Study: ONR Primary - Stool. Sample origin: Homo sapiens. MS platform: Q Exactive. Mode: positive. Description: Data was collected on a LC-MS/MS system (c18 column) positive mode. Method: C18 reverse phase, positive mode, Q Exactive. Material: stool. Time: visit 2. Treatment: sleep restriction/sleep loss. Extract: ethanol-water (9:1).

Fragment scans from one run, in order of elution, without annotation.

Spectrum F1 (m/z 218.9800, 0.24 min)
98.9752 100
218.9838 100
116.9858 60
159.0504 52
177.0612 51
147.0139 43
134.9964 36
128.9860 27
129.0031 25
146.9959 25

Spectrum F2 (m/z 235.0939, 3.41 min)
235.0948 100
121.0650 7

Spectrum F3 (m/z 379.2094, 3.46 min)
379.2115 100
209.1170 19
78.9809 5

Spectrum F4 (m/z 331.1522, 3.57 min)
331.1516 100
151.0754 12
137.0597 8
189.0900 8
255.1000 7
169.0273 5
114.8962 5

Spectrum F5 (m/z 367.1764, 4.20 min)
269.1056 100
123.0418 82
325.1794 66
109.0647 56
213.0805 49
135.9707 49
196.0529 47
93.0699 45
58.0455 39
81.0700 39

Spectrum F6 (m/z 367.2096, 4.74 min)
229.0745 100
367.2087 48
247.0852 45
267.0904 12
285.1016 11
287.8207 7
129.9622 5
75.0017 5
64.0153 5
68.9512 5

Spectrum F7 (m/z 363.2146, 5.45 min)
363.2149 100
320.3959 8
314.2891 7
201.9520 6
303.3336 6
